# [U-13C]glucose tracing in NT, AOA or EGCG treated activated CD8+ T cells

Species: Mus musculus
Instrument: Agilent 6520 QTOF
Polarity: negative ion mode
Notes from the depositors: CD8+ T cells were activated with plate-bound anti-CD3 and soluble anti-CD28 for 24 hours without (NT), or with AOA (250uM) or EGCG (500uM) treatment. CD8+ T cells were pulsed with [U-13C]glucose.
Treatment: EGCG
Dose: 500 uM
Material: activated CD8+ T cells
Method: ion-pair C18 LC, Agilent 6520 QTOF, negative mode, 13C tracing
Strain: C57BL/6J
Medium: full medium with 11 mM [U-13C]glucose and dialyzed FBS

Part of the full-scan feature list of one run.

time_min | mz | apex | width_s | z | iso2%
3.74 | 245.042 | 1.7e3 | 4 | - | -
3.74 | 389.010 | 1.7e3 | 11 | - | -
3.74 | 321.011 | 1.6e3 | 5 | - | -
3.74 | 263.008 | 1.6e3 | 6 | - | -
3.74 | 427.020 | 1.6e3 | 4 | - | -
3.74 | 459.019 | 1.5e3 | 12 | - | -
3.74 | 545.021 | 1.4e3 | 14 | - | -
3.74 | 199.013 | 1.3e3 | 1 | - | -
3.74 | 595.021 | 1.2e3 | 6 | - | -
3.74 | 449.144 | 1.2e3 | 17 | - | -
3.74 | 543.018 | 1.1e3 | 8 | - | -
3.74 | 547.023 | 1.1e3 | 24 | - | -
3.75 | 219.067 | 4.0e3 | 5 | - | -
3.75 | 295.027 | 3.4e3 | 10 | - | -
3.75 | 249.063 | 3.4e3 | 4 | - | -
3.75 | 299.012 | 2.7e3 | 12 | - | -
3.75 | 248.066 | 2.4e3 | 5 | - | -
3.75 | 273.016 | 1.9e3 | 2 | - | -
3.75 | 327.010 | 1.9e3 | 10 | - | -
3.75 | 131.036 | 1.5e3 | 3 | - | -
3.75 | 188.056 | 1.2e3 | 6 | - | -
3.75 | 535.020 | 1.2e3 | 14 | - | -
3.75 | 521.015 | 1.2e3 | 9 | - | -
3.75 | 241.007 | 2.5e3 | 14 | - | -
3.75 | 357.004 | 1.7e3 | 9 | - | -
3.75 | 439.013 | 1.7e3 | 15 | - | -
3.75 | 265.009 | 1.7e3 | 3 | - | -
3.75 | 429.015 | 1.5e3 | 11 | - | -
3.75 | 271.008 | 1.4e3 | 12 | - | -
3.75 | 539.019 | 1.1e3 | 25 | - | -
3.75 | 260.080 | 1.1e3 | 1 | - | -
3.76 | 317.007 | 3.6e3 | 36 | - | -
3.76 | 405.012 | 2.1e3 | 15 | - | -
3.76 | 343.007 | 2.0e3 | 19 | - | -
3.76 | 226.010 | 2.0e3 | 9 | - | -
3.76 | 433.012 | 1.9e3 | 6 | 1 | 92
3.76 | 301.007 | 1.9e3 | 10 | - | -
3.76 | 164.012 | 1.9e3 | 8 | - | -
3.76 | 283.007 | 1.9e3 | 6 | - | -
3.76 | 181.008 | 1.9e3 | 1 | - | -
